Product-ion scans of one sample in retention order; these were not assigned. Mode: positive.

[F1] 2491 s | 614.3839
105.034 (999), 149.023 (410), 196.974 (164), 235.026 (166), 257.010 (159), 263.057 (235), 307.099 (233), 317.010 (246), 319.010 (362), 321.006 (166), 324.979 (198), 326.980 (216), 342.990 (365), 344.990 (368)

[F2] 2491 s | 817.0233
149.023 (999), 150.027 (132), 193.966 (416), 211.977 (730), 242.002 (314), 269.997 (150), 285.992 (176), 288.080 (140), 305.083 (148), 306.090 (200), 323.094 (265), 324.101 (216), 338.132 (122), 427.245 (124)

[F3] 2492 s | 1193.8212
149.023 (638), 150.027 (185), 151.028 (49), 167.034 (72), 171.005 (102), 189.016 (136), 301.141 (435), 302.144 (72), 357.208 (21), 413.266 (999), 414.269 (250), 415.272 (21)

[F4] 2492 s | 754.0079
105.034 (100), 117.091 (153), 149.023 (899), 171.138 (980), 172.141 (192), 199.169 (741), 200.172 (142), 211.976 (132), 227.200 (709), 228.204 (176), 255.232 (999), 256.235 (307), 337.181 (143), 355.192 (120)

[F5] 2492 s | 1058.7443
87.045 (47), 105.034 (73), 117.091 (37), 149.023 (258), 211.976 (87), 227.200 (70), 337.180 (48), 339.197 (186), 340.200 (36), 357.208 (999), 358.211 (208), 375.219 (365), 376.222 (74), 505.224 (67)

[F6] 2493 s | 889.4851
149.023 (694), 252.872 (211), 254.888 (189), 256.945 (210), 328.904 (374), 354.881 (191), 355.890 (294), 356.898 (416), 372.894 (999), 373.897 (207), 382.878 (641), 383.885 (679), 499.389 (196), 502.899 (262)

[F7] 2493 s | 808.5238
129.055 (203), 149.023 (999), 306.102 (300), 307.100 (251), 316.014 (386), 317.012 (255), 319.011 (301), 323.982 (224), 324.980 (217), 341.993 (611), 342.991 (366), 344.990 (238), 350.092 (264), 437.106 (213)

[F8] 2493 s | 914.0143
211.977 (731), 221.961 (876), 227.200 (897), 233.175 (834), 239.971 (698), 266.958 (789), 288.080 (832), 359.029 (618), 425.826 (700), 481.817 (785), 523.388 (561), 737.502 (451), 853.585 (515), 911.627 (999)

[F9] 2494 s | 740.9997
149.023 (586), 193.966 (590), 211.977 (836), 240.081 (181), 242.002 (264), 254.096 (150), 308.141 (253), 310.158 (682), 311.164 (328), 329.177 (999), 330.180 (227), 338.132 (178), 347.188 (413), 477.193 (360)

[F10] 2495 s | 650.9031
99.081 (87), 105.034 (73), 115.076 (183), 117.091 (247), 149.023 (999), 150.027 (88), 167.034 (84), 175.133 (83), 193.966 (75), 211.976 (160), 249.992 (75), 252.008 (70), 295.997 (146), 306.090 (63)

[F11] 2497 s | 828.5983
149.023 (999), 150.027 (133), 167.034 (130)

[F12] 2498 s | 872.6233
71.086 (316), 74.061 (34), 105.034 (25), 149.023 (999), 150.027 (74), 167.034 (102), 193.966 (36), 211.977 (76), 235.977 (54), 253.988 (26), 372.893 (31), 383.886 (20)

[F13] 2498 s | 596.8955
105.034 (45), 149.023 (999), 150.027 (94), 167.034 (61), 193.966 (26), 211.977 (37), 329.050 (28), 339.197 (115), 340.200 (25), 357.208 (473), 358.211 (97), 375.219 (159), 376.222 (37), 505.225 (56)

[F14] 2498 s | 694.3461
117.091 (217), 149.023 (797), 252.872 (294), 254.888 (260), 256.945 (167), 328.904 (476), 337.002 (198), 355.891 (325), 356.898 (471), 372.894 (999), 373.898 (218), 382.878 (539), 383.885 (673), 502.899 (192)

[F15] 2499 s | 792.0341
149.023 (999), 150.027 (94), 167.034 (62), 211.977 (30), 339.197 (168), 340.201 (42), 357.208 (592), 358.211 (138), 375.219 (173), 376.222 (41), 461.233 (23), 505.224 (155), 506.227 (47), 617.349 (29)

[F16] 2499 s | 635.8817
115.076 (235), 117.091 (334), 149.023 (906), 193.966 (518), 211.976 (775), 221.961 (281), 239.971 (250), 242.002 (179), 266.958 (999), 267.960 (179), 269.996 (140), 324.100 (143), 338.132 (181), 379.084 (256)

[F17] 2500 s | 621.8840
87.045 (157), 105.034 (170), 149.023 (188), 193.966 (867), 211.977 (999), 226.008 (154), 242.003 (382), 269.997 (170), 285.992 (226), 288.081 (178), 306.091 (230), 323.094 (368), 324.100 (241), 338.132 (342)

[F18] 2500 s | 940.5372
71.086 (297), 105.034 (261), 149.023 (390), 165.971 (152), 181.966 (193), 183.982 (133), 199.977 (165), 211.977 (317), 221.961 (930), 239.971 (999), 248.948 (133), 266.958 (824), 283.961 (155), 288.080 (168)

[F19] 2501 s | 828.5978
59.050 (40), 71.086 (166), 149.023 (999), 150.027 (87), 167.034 (122)

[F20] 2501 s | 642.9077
115.076 (181), 117.091 (236), 149.023 (220), 165.971 (165), 193.966 (704), 211.977 (999), 242.002 (262), 269.997 (163), 285.992 (137), 288.080 (166), 306.090 (203), 323.094 (206), 324.101 (232), 338.133 (157)

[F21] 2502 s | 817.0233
149.023 (848), 165.971 (148), 193.966 (563), 211.977 (999), 226.008 (159), 242.002 (418), 269.997 (200), 285.992 (246), 288.080 (176), 305.083 (165), 306.090 (283), 323.094 (370), 324.101 (298), 338.133 (200)

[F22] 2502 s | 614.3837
105.034 (999), 149.023 (358), 196.974 (159), 249.042 (149), 263.058 (257), 307.099 (192), 317.011 (165), 319.011 (405), 321.006 (191), 324.979 (160), 326.980 (197), 342.990 (305), 344.990 (355), 346.986 (143)

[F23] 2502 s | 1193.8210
149.023 (835), 150.027 (250), 151.028 (54), 167.034 (91), 168.037 (27), 171.005 (110), 189.016 (138), 301.141 (458), 302.144 (76), 357.208 (69), 375.218 (25), 413.266 (999), 414.269 (258), 415.272 (22)

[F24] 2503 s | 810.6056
127.112 (137), 149.023 (999), 263.058 (96), 289.089 (86), 307.100 (116), 316.014 (87), 317.011 (115), 319.011 (194), 324.979 (110), 341.993 (138), 342.991 (181), 344.990 (153), 351.089 (84), 437.105 (93)

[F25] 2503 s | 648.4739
97.065 (124), 99.081 (175), 105.034 (77), 115.076 (349), 117.091 (475), 149.023 (999), 157.122 (83), 167.034 (76), 175.133 (129), 193.966 (75), 211.977 (139), 249.992 (110), 268.002 (73), 295.997 (131)

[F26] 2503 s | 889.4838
149.023 (999), 252.872 (135), 254.888 (97), 256.945 (95), 328.904 (198), 337.002 (102), 355.890 (130), 356.898 (223), 372.894 (537), 373.897 (113), 382.878 (328), 383.885 (354), 485.019 (97), 502.899 (120)

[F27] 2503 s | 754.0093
115.076 (103), 117.091 (141), 149.023 (999), 150.027 (89), 171.138 (567), 172.141 (101), 199.169 (323), 211.976 (135), 227.200 (336), 255.232 (606), 256.235 (167), 337.182 (143), 355.192 (85), 357.208 (92)

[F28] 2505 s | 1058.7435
105.034 (52), 149.023 (145), 211.977 (76), 227.200 (66), 323.094 (30), 337.180 (44), 339.197 (178), 340.200 (37), 355.194 (30), 357.208 (999), 358.211 (207), 375.219 (350), 376.222 (73), 505.224 (67)

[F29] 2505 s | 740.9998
115.076 (249), 117.091 (337), 149.023 (727), 193.966 (528), 211.977 (934), 240.081 (181), 242.002 (301), 308.141 (199), 310.159 (674), 311.164 (274), 329.177 (999), 330.180 (178), 347.187 (442), 477.194 (359)

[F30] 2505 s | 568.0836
133.086 (32), 149.023 (136), 175.133 (31), 193.966 (28), 211.977 (72), 227.200 (338), 228.204 (36), 266.958 (37), 284.294 (37), 311.294 (999), 312.297 (302), 313.301 (43), 323.094 (26), 425.827 (27)

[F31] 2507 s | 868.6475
149.023 (999), 150.027 (44), 167.034 (133), 175.133 (47), 193.966 (120), 211.977 (264), 227.200 (32), 311.902 (34), 324.101 (26), 337.881 (32)

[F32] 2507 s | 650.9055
99.081 (69), 105.034 (73), 115.076 (132), 117.091 (179), 149.023 (999), 150.027 (92), 167.034 (74), 193.966 (68), 206.003 (55), 211.977 (148), 249.992 (71), 252.008 (69), 268.002 (63), 295.997 (167)

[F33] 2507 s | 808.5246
149.023 (999), 289.089 (204), 306.102 (240), 307.100 (292), 316.014 (317), 317.011 (292), 319.011 (315), 324.980 (270), 341.993 (493), 342.991 (424), 344.990 (242), 350.092 (221), 351.089 (213), 437.105 (223)

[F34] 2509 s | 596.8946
87.045 (31), 105.034 (41), 149.023 (999), 150.027 (88), 167.034 (52), 199.169 (33), 211.977 (35), 329.050 (47), 339.197 (100), 357.208 (460), 358.211 (96), 375.219 (140), 376.222 (41), 505.223 (41)

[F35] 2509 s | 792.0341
149.023 (999), 150.027 (95), 167.034 (68), 211.977 (29), 337.178 (28), 339.197 (183), 340.200 (43), 355.210 (27), 357.208 (619), 358.211 (142), 375.219 (190), 376.222 (42), 505.224 (144), 506.227 (49)

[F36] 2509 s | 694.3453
115.076 (187), 117.091 (264), 149.023 (914), 252.872 (302), 254.888 (261), 328.904 (474), 337.002 (196), 355.891 (291), 356.898 (474), 372.894 (999), 373.898 (220), 382.878 (544), 383.885 (657), 502.899 (180)

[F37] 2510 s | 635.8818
98.985 (283), 99.081 (211), 115.076 (447), 117.091 (654), 149.023 (784), 175.133 (219), 193.966 (409), 211.977 (798), 221.961 (276), 239.971 (234), 242.002 (247), 244.263 (497), 266.958 (999), 379.084 (260)

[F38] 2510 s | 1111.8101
87.045 (60), 105.034 (117), 117.091 (42), 149.023 (538), 150.027 (44), 211.976 (87), 337.180 (42), 339.198 (204), 340.201 (50), 357.208 (999), 358.212 (229), 375.219 (339), 376.222 (69), 505.225 (86)

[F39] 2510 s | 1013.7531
149.023 (999), 150.027 (96), 167.034 (86), 175.133 (69), 193.965 (70), 211.976 (146), 227.201 (97), 311.901 (78), 319.012 (102), 324.100 (55), 337.882 (77), 344.990 (90), 357.209 (133), 457.117 (59)

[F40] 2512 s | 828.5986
59.050 (23), 71.086 (171), 149.023 (999), 150.027 (85), 167.034 (111)

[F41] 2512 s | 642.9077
115.076 (180), 117.091 (275), 149.023 (368), 165.971 (140), 193.966 (617), 211.977 (999), 242.002 (235), 269.997 (155), 284.295 (311), 288.080 (148), 306.091 (166), 323.094 (185), 324.101 (176), 338.132 (167)

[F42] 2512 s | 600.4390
87.045 (110), 105.034 (195), 115.076 (74), 117.091 (103), 149.023 (999), 150.027 (248), 319.011 (78), 339.198 (61), 344.991 (63), 357.209 (260), 358.211 (231), 359.214 (75), 375.219 (96), 376.222 (82)

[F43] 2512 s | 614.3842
105.034 (999), 149.023 (400), 196.974 (143), 238.964 (142), 263.058 (227), 307.099 (239), 317.010 (207), 319.011 (377), 321.006 (158), 324.979 (215), 326.980 (161), 342.990 (376), 344.990 (267), 351.089 (142)

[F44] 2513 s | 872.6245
71.086 (207), 74.061 (38), 149.023 (999), 150.027 (80), 167.034 (114)

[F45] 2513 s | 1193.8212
149.023 (698), 150.027 (209), 151.028 (56), 167.034 (80), 168.037 (24), 171.005 (101), 189.016 (141), 301.141 (487), 302.144 (72), 357.208 (74), 375.219 (25), 413.266 (999), 414.269 (256), 415.272 (23)

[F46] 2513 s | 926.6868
149.023 (999), 157.122 (131), 175.133 (251), 194.974 (130), 211.976 (136), 220.953 (109), 238.964 (286), 266.959 (206), 287.072 (112), 307.099 (181), 351.089 (152), 357.209 (89), 537.306 (574), 538.310 (141)

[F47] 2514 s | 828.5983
149.023 (999), 150.027 (113), 167.034 (130)

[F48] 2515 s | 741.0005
117.091 (145), 149.023 (895), 193.966 (581), 211.977 (898), 240.080 (165), 242.002 (317), 254.096 (159), 308.141 (245), 310.159 (588), 311.164 (305), 329.177 (999), 330.180 (205), 347.188 (428), 477.193 (341)

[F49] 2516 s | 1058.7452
105.034 (62), 149.023 (196), 211.977 (79), 227.200 (61), 337.179 (41), 339.197 (185), 340.200 (35), 355.198 (32), 355.208 (33), 357.208 (999), 358.211 (201), 375.219 (338), 376.222 (69), 505.224 (63)

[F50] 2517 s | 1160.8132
87.045 (105), 99.081 (71), 105.034 (79), 115.076 (92), 117.091 (125), 149.023 (410), 211.976 (67), 337.180 (60), 339.197 (224), 357.208 (999), 358.211 (210), 375.219 (334), 376.223 (69), 505.224 (81)

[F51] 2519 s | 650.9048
99.081 (78), 105.034 (73), 115.076 (170), 117.091 (204), 149.023 (999), 150.027 (95), 167.034 (60), 175.133 (55), 211.976 (123), 227.201 (55), 249.992 (54), 252.008 (64), 268.003 (65), 295.998 (157)

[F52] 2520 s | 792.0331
149.023 (999), 150.027 (94), 167.034 (66), 319.011 (50), 337.178 (28), 339.197 (173), 340.201 (39), 344.990 (39), 357.208 (621), 358.211 (155), 375.219 (177), 376.222 (40), 505.224 (144), 506.228 (49)

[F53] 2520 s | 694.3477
115.076 (165), 117.091 (253), 149.023 (999), 252.872 (239), 254.888 (193), 328.904 (370), 337.002 (149), 355.891 (224), 356.898 (348), 372.893 (742), 373.898 (169), 382.878 (382), 383.885 (501), 502.899 (132)

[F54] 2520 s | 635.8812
105.034 (119), 149.023 (779), 193.966 (443), 211.977 (788), 221.961 (252), 239.971 (233), 242.002 (227), 266.958 (999), 269.997 (115), 285.993 (114), 323.093 (122), 324.101 (123), 338.132 (120), 379.083 (224)

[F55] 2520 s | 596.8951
105.034 (52), 149.023 (999), 150.027 (96), 167.034 (53), 193.966 (23), 211.976 (36), 337.179 (23), 339.197 (126), 340.201 (29), 357.208 (460), 358.211 (114), 375.219 (151), 376.222 (35), 505.224 (48)

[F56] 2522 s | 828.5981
59.050 (25), 71.086 (149), 149.023 (999), 150.027 (85), 167.034 (110)

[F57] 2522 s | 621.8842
105.034 (215), 149.023 (416), 193.966 (717), 211.977 (999), 212.981 (160), 226.007 (194), 242.002 (404), 244.018 (160), 269.997 (209), 285.992 (188), 306.091 (219), 323.094 (331), 324.101 (202), 338.133 (270)

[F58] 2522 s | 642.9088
105.034 (134), 117.091 (139), 149.023 (317), 165.971 (150), 193.966 (581), 211.977 (999), 212.980 (137), 242.002 (214), 269.997 (169), 288.080 (147), 306.090 (163), 323.094 (190), 324.101 (155), 338.132 (128)

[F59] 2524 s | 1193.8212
149.023 (382), 150.027 (117), 151.028 (30), 167.034 (39), 171.005 (101), 189.016 (146), 301.141 (468), 302.144 (78), 357.208 (27), 413.266 (999), 414.269 (259), 415.272 (21)

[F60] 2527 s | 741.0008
115.076 (135), 117.091 (140), 149.023 (999), 193.966 (317), 211.977 (605), 242.002 (194), 308.142 (162), 310.158 (252), 311.165 (185), 329.177 (654), 330.180 (131), 347.188 (219), 381.297 (191), 477.193 (220)

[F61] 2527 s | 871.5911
69.071 (25), 71.086 (197), 74.061 (35), 117.091 (21), 149.023 (999), 150.027 (74), 167.034 (108), 211.977 (33)

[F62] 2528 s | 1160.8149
105.034 (48), 115.076 (47), 117.091 (62), 149.023 (240), 211.977 (56), 337.180 (52), 339.197 (242), 341.305 (72), 357.208 (999), 358.211 (213), 375.219 (295), 376.222 (58), 447.149 (82), 505.225 (71)

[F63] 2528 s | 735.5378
109.102 (121), 111.117 (51), 115.076 (172), 117.091 (205), 123.117 (52), 149.023 (999), 150.027 (91), 157.122 (42), 167.034 (93), 174.992 (68), 175.133 (68), 267.268 (74), 341.305 (349), 342.308 (103)

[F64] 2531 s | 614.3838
105.034 (999), 149.023 (421), 238.964 (184), 263.058 (184), 289.089 (179), 307.099 (367), 317.011 (302), 319.011 (224), 324.979 (302), 341.993 (235), 342.990 (514), 344.991 (261), 351.089 (183), 437.104 (173)

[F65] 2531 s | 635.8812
105.034 (128), 115.076 (192), 117.091 (284), 149.023 (999), 193.966 (335), 211.977 (640), 221.961 (196), 239.971 (160), 242.002 (184), 244.263 (209), 266.958 (780), 267.961 (103), 323.094 (118), 379.084 (169)

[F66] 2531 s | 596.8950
105.034 (80), 149.023 (999), 150.027 (100), 167.034 (58), 193.966 (26), 211.977 (28), 339.197 (130), 340.202 (33), 342.990 (39), 357.208 (478), 358.211 (111), 375.219 (159), 376.222 (43), 505.225 (51)

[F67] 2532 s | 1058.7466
87.045 (31), 105.034 (63), 149.023 (234), 211.976 (77), 227.200 (190), 337.180 (45), 339.197 (177), 340.200 (43), 355.194 (44), 357.208 (999), 358.211 (239), 375.219 (347), 376.222 (86), 505.224 (56)

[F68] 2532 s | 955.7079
149.023 (999), 150.027 (86), 167.034 (75), 319.011 (141), 339.198 (181), 344.990 (121), 357.208 (612), 358.211 (146), 375.219 (116), 457.116 (83), 505.225 (251), 506.228 (85), 569.241 (72), 617.350 (68)

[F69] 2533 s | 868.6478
127.112 (22), 149.023 (999), 150.027 (50), 157.122 (36), 165.018 (22), 167.034 (126), 175.133 (79), 193.966 (111), 207.065 (29), 211.977 (226), 227.201 (37), 233.175 (29), 357.208 (21)

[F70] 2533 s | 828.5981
59.050 (33), 71.086 (159), 149.023 (999), 150.027 (75), 167.034 (105)

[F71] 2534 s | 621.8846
105.034 (170), 149.023 (429), 193.966 (735), 211.977 (999), 226.008 (176), 242.002 (407), 244.018 (153), 269.996 (174), 285.991 (182), 288.080 (160), 306.090 (209), 323.094 (333), 324.101 (184), 338.132 (245)

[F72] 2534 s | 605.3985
87.045 (337), 99.081 (121), 105.034 (367), 115.076 (189), 117.091 (286), 127.112 (142), 149.023 (999), 218.995 (194), 241.002 (171), 307.099 (139), 335.116 (226), 342.990 (189), 353.128 (442), 357.208 (111)

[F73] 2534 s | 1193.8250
149.023 (573), 150.027 (174), 151.028 (40), 167.034 (67), 168.037 (21), 171.005 (105), 189.016 (135), 301.141 (468), 302.144 (76), 357.208 (51), 413.266 (999), 414.269 (252), 415.273 (26)

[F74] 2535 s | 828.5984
115.076 (23), 135.081 (87), 149.023 (999), 150.027 (170), 151.028 (20), 165.037 (21), 167.034 (116), 211.977 (22), 266.958 (30), 277.162 (36), 295.172 (35)

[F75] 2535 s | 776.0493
111.044 (223), 129.055 (385), 147.065 (126), 149.023 (999), 150.027 (41), 167.034 (105), 319.011 (22), 339.197 (56), 357.208 (201), 358.211 (48), 375.219 (46), 505.224 (53)

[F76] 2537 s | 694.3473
99.081 (127), 115.076 (302), 117.091 (422), 149.023 (999), 175.133 (146), 252.872 (141), 254.888 (117), 328.904 (207), 355.891 (134), 356.898 (202), 372.894 (422), 373.898 (99), 382.878 (202), 383.885 (282)

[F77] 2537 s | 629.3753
87.045 (253), 99.081 (108), 105.034 (135), 109.102 (125), 115.076 (170), 117.091 (227), 127.112 (145), 149.023 (999), 150.027 (99), 193.965 (89), 211.976 (168), 227.201 (585), 228.204 (103), 249.956 (103)

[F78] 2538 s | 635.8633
115.076 (167), 117.091 (235), 149.023 (999), 193.966 (296), 199.169 (101), 211.977 (574), 221.961 (179), 227.201 (131), 239.971 (151), 242.002 (176), 244.263 (131), 266.958 (720), 267.961 (95), 379.084 (167)

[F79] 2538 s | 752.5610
109.102 (68), 115.076 (101), 117.091 (117), 149.023 (999), 150.027 (78), 167.034 (87), 171.138 (135), 199.169 (88), 211.976 (73), 227.201 (96), 255.232 (141), 357.208 (51), 393.297 (173), 394.301 (55)

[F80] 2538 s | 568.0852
127.112 (77), 148.097 (68), 149.023 (986), 150.027 (67), 167.034 (91), 175.133 (106), 193.966 (65), 211.976 (163), 227.200 (999), 228.204 (127), 266.958 (144), 295.997 (66), 311.294 (130), 425.827 (77)

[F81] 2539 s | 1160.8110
87.045 (63), 115.076 (67), 117.091 (81), 149.023 (192), 211.977 (54), 337.179 (53), 339.197 (242), 341.305 (71), 357.208 (999), 358.211 (202), 375.219 (308), 376.221 (71), 447.149 (90), 505.225 (73)

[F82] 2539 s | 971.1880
149.023 (999), 150.026 (91), 167.034 (71), 319.011 (75), 339.197 (283), 340.201 (66), 344.990 (64), 357.208 (742), 358.211 (181), 375.219 (82), 457.115 (41), 505.224 (302), 506.227 (99), 617.350 (73)

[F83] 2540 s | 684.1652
149.023 (999), 199.169 (165), 225.043 (113), 227.200 (178), 228.204 (135), 285.009 (208), 299.061 (128), 328.904 (122), 355.070 (138), 356.898 (142), 359.028 (329), 372.894 (326), 382.878 (200), 383.885 (208)

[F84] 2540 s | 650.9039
95.086 (53), 99.081 (70), 105.034 (65), 109.102 (70), 115.076 (131), 117.091 (161), 127.112 (60), 149.023 (999), 150.027 (89), 167.034 (65), 175.133 (56), 193.966 (60), 211.976 (123), 295.998 (97)

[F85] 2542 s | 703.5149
149.023 (999), 150.027 (201), 167.034 (84), 175.133 (35), 279.232 (31), 285.010 (44), 296.258 (27), 299.061 (36), 312.326 (494), 313.329 (132), 314.270 (31), 315.120 (27), 355.070 (38), 359.028 (43)

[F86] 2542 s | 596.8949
105.034 (91), 149.023 (999), 150.027 (97), 167.034 (48), 307.098 (46), 317.009 (33), 319.011 (34), 339.197 (126), 342.989 (60), 357.208 (452), 358.211 (114), 375.219 (161), 376.221 (38), 505.223 (52)

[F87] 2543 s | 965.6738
149.023 (999), 357.208 (135), 447.149 (428), 448.152 (114), 471.149 (121), 485.165 (98), 533.165 (116), 551.175 (130), 577.155 (346), 578.158 (125), 583.165 (141), 695.399 (367), 696.401 (167), 721.414 (148)

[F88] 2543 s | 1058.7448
105.034 (57), 149.023 (134), 211.977 (76), 227.200 (74), 337.180 (42), 339.197 (187), 340.201 (39), 355.196 (29), 355.209 (30), 357.208 (999), 358.211 (202), 375.219 (324), 376.222 (66), 505.224 (58)

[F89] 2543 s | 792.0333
149.023 (999), 150.027 (91), 167.034 (61), 263.058 (38), 319.012 (63), 339.197 (165), 340.200 (44), 342.990 (42), 344.989 (64), 357.208 (579), 358.212 (119), 375.219 (174), 505.225 (145), 506.229 (50)

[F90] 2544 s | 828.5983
71.086 (159), 149.023 (999), 150.027 (82), 167.034 (117)

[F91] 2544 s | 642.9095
101.060 (194), 115.076 (223), 117.091 (319), 149.023 (570), 193.966 (513), 211.977 (999), 242.002 (222), 269.997 (166), 284.294 (861), 285.298 (195), 288.080 (151), 306.090 (145), 323.094 (182), 324.101 (178)

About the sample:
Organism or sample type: Theonella swinhoei
Acquired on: Q Exactive
Strain: yellow chemotype
Data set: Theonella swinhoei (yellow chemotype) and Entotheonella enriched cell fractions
